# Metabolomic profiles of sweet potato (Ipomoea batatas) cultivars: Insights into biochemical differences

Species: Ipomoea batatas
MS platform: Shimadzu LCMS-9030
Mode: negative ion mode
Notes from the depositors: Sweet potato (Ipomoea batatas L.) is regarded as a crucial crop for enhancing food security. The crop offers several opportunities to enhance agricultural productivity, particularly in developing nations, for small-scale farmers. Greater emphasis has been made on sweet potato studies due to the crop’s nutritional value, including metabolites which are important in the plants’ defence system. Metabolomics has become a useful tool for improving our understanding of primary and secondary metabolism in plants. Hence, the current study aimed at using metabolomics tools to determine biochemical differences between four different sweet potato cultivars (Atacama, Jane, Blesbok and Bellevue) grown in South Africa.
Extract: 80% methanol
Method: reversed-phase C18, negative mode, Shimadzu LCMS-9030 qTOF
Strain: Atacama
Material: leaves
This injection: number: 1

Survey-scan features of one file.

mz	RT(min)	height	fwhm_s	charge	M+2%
793.3854	6.94	1.9e3	5	1	-
797.3283	6.94	2.0e3	5	-	-
784.4826	6.94	1.9e3	5	-	-
811.3445	6.95	4.7e3	5	1	-
377.2732	6.95	1.1e3	14	-	-
567.3407	6.95	1.2e3	7	-	-
630.2287	6.95	1.4e3	4	-	-
622.2908	6.96	1.2e3	6	-	-
557.3044	6.96	1.2e3	5	-	-
527.2544	6.97	3.3e3	8	-	-
555.3058	6.97	3.2e3	6	-	-
637.2647	6.97	4.1e3	6	1	-
634.2614	6.97	1.2e3	7	-	-
556.3012	6.97	3.7e3	6	-	-
863.3881	6.98	1.8e3	5	1	-
528.2576	6.98	1.2e3	6	-	-
457.3726	6.98	2.1e3	13	-	-
535.3864	6.99	3.0e3	10	-	-
700.3067	6.99	1.7e3	6	-	-
621.2365	6.99	1.3e3	4	-	-
605.2292	7.00	3.4e3	5	1	-
536.3888	7.00	1.4e3	11	-	-
379.2341	7.01	1.3e3	13	-	-
579.1863	7.03	2.1e3	2	-	-
662.2533	7.03	1.6e3	2	-	-
576.8605	7.03	1.2e3	2	-	-
576.4881	7.03	1.2e3	1	-	-
503.2423	7.04	4.0e3	9	-	-
461.2319	7.04	1.8e3	10	-	-
637.2262	7.04	1.7e3	10	-	-
576.9458	7.04	1.7e3	2	-	-
579.8468	7.04	3.8e3	2	-	-
299.1509	7.04	1.4e3	10	-	-
574.7661	7.04	1.4e3	3	-	-
574.3029	7.05	1.9e3	2	2	-
576.6569	7.05	1.3e3	2	-	-
574.5949	7.05	1.7e3	2	-	-
574.3317	7.05	1.5e3	3	-	-
576.9058	7.05	1.5e3	2	-	-
572.2915	7.05	1.3e3	3	2	-
575.4062	7.05	1.3e3	2	-	-
573.2440	7.05	1.2e3	3	-	-
581.3915	7.05	1.2e3	10	-	-
573.8113	7.05	1.1e3	2	-	-
579.7709	7.05	2.1e3	11	-	-
576.2517	7.05	2.0e3	3	-	-
575.5076	7.05	1.7e3	2	-	-
575.6125	7.05	1.7e3	2	-	-
504.2464	7.05	1.5e3	4	-	-
576.0588	7.05	1.1e3	2	-	-
576.7178	7.06	2.1e3	1	-	-
580.1999	7.06	2.0e3	7	-	-
574.9933	7.06	2.0e3	2	-	-
576.4345	7.06	2.0e3	2	-	-
575.9875	7.06	1.6e3	2	-	-
575.4486	7.06	1.6e3	2	-	-
572.6942	7.06	1.5e3	3	-	-
574.7474	7.06	1.2e3	2	-	-
573.4974	7.06	1.2e3	3	-	-
575.0712	7.06	2.6e3	2	-	-
574.1412	7.06	1.4e3	2	-	-
576.3636	7.06	1.3e3	5	-	-
576.5508	7.06	1.2e3	3	-	-
574.8636	7.07	1.6e3	4	-	-
574.7178	7.07	1.5e3	4	-	-
195.8108	7.07	1.3e3	10	-	-
573.3369	7.07	1.1e3	2	-	-
576.6087	7.07	1.8e3	3	3	-
574.9293	7.07	1.3e3	3	-	-
575.7383	7.07	1.2e3	2	-	-
573.1944	7.07	1.1e3	4	3	-
580.9663	7.07	3.3e3	1	-	-
574.9663	7.07	1.7e3	2	-	-
576.1431	7.07	1.6e3	2	-	-
575.9454	7.07	1.6e3	2	-	-
575.3727	7.07	1.3e3	2	3	-
593.1577	7.07	1.2e3	2	-	-
295.2281	7.07	1.2e3	6	-	-
580.0969	7.08	3.7e3	10	3	-
680.1987	7.08	2.1e3	11	-	-
574.3451	7.08	1.6e3	2	-	-
575.9211	7.08	1.1e3	2	3	-
579.2006	7.08	4.7e3	5	-	-
582.2809	7.08	2.6e3	11	-	-
574.3683	7.08	1.9e3	2	2	-
576.7451	7.08	1.8e3	1	-	-
580.8424	7.08	1.7e3	1	3	-
197.8079	7.08	1.6e3	9	-	-
572.9308	7.08	1.6e3	4	-	-
573.9627	7.08	1.5e3	1	-	-
574.1586	7.08	1.5e3	2	-	-
573.1159	7.08	1.2e3	2	-	-
580.7785	7.08	1.2e3	6	-	-
572.7251	7.08	1.1e3	2	3	-
579.4433	7.09	4.5e3	4	-	-
574.4417	7.09	3.3e3	2	-	-
579.8012	7.09	2.7e3	9	-	-
575.4722	7.09	2.1e3	1	-	-
581.0306	7.09	2.0e3	11	-	-
580.6312	7.09	1.8e3	3	-	-
573.7779	7.09	1.6e3	2	3	-
580.6983	7.09	1.2e3	11	-	-
575.7556	7.09	1.1e3	2	3	-
574.6829	7.09	3.1e3	2	-	-
574.8183	7.09	2.2e3	2	-	-
580.8941	7.09	2.1e3	11	-	-
581.5119	7.09	1.5e3	12	2	-
576.6686	7.09	1.5e3	3	-	-
573.7203	7.09	1.5e3	3	-	-
574.1835	7.09	1.3e3	2	-	-
593.1270	7.09	1.1e3	4	-	-
578.7594	7.09	4.7e3	9	-	-
580.0033	7.09	3.3e3	11	-	-
574.4921	7.09	2.3e3	2	-	-
574.3980	7.09	2.2e3	3	-	-
575.0372	7.09	2.0e3	4	-	-
574.0449	7.09	1.3e3	2	-	-
573.4910	7.09	1.2e3	2	-	-
578.8326	7.10	3.8e3	6	-	-
579.9730	7.10	3.8e3	11	2	-
576.5599	7.10	1.9e3	1	-	-
576.2163	7.10	1.8e3	2	-	-
575.6319	7.10	1.4e3	1	-	-
572.7042	7.10	1.1e3	2	-	-
575.9926	7.10	1.1e3	2	-	-
579.4221	7.10	2.2e3	9	-	-
576.1220	7.10	2.2e3	2	-	-
574.0035	7.10	1.1e3	4	-	-
575.1910	7.11	1.9e3	3	-	-
581.0612	7.11	1.8e3	10	-	-
573.5822	7.11	1.6e3	2	-	-
575.8087	7.11	1.4e3	2	-	-
581.3223	7.11	1.2e3	9	-	-
578.6481	7.11	5.0e3	8	3	-
574.9404	7.11	1.6e3	2	-	-
576.3391	7.11	1.5e3	3	-	-
576.5069	7.11	1.4e3	2	-	-
581.9291	7.11	1.1e3	13	2	-
572.1827	7.11	1.1e3	2	-	-
578.8507	7.11	4.5e3	9	-	-
576.6443	7.11	2.2e3	2	-	-
572.9858	7.11	2.0e3	5	-	-
580.5828	7.11	1.9e3	10	-	-
581.3556	7.11	1.3e3	11	-	-
581.4454	7.11	1.2e3	10	-	-
582.1613	7.11	1.1e3	8	1	30
580.0309	7.12	3.5e3	13	3	-
578.6725	7.12	2.7e3	10	-	-
574.9738	7.12	2.6e3	1	-	-
579.5406	7.12	2.6e3	11	-	-
574.5352	7.12	2.2e3	3	-	-
575.1369	7.12	1.9e3	2	-	-
581.0931	7.12	1.8e3	11	-	-
660.1923	7.12	1.7e3	6	-	-
675.2007	7.12	1.7e3	7	-	-
574.7435	7.12	1.7e3	3	-	-
573.5449	7.12	1.5e3	3	-	-
574.3182	7.12	1.4e3	2	-	-
581.8961	7.12	1.3e3	10	2	-
573.0862	7.12	1.1e3	6	-	-
581.7040	7.12	1.1e3	9	-	-
694.2017	7.12	3.9e3	8	1	-
575.0134	7.12	3.2e3	2	-	-
579.4762	7.12	2.9e3	11	-	-
573.3059	7.12	2.2e3	3	-	-
702.1354	7.12	1.6e3	8	-	-
576.0630	7.12	1.5e3	4	-	-
574.1146	7.12	1.3e3	2	-	-
580.5476	7.13	2.3e3	11	-	-
573.9182	7.13	1.5e3	3	3	-
580.8105	7.13	1.3e3	11	-	-
574.1268	7.13	1.2e3	2	-	-
582.8632	7.13	1.1e3	8	-	-
580.9647	7.13	4.1e3	2	-	-
579.5091	7.13	3.2e3	9	-	-
574.3858	7.13	3.0e3	1	2	-
681.1928	7.13	1.7e3	17	-	-
572.8539	7.13	1.7e3	3	-	-
764.5285	7.13	1.6e3	11	-	-
581.1231	7.13	1.5e3	11	-	-
575.3508	7.13	1.4e3	5	-	-
593.1909	7.13	1.3e3	10	-	-
575.8168	7.13	1.3e3	4	-	-
575.7638	7.13	1.1e3	3	-	-
704.1339	7.13	1.1e3	7	-	-
579.8848	7.13	4.7e3	1	-	-
581.0030	7.13	3.9e3	3	-	-
578.4786	7.13	3.4e3	11	-	-
575.0795	7.13	2.5e3	3	3	-
574.3714	7.13	2.2e3	4	-	-
575.5032	7.13	2.1e3	1	-	-
580.5115	7.13	2.1e3	12	-	-
581.5530	7.13	1.5e3	12	-	-
575.9277	7.13	1.5e3	4	-	-
574.6173	7.13	1.4e3	1	3	-
572.5987	7.13	1.3e3	2	2	-
579.9417	7.14	4.1e3	11	-	-
596.2828	7.14	2.4e3	13	-	-
575.6371	7.14	2.2e3	2	2	-
574.1948	7.14	2.1e3	2	-	-
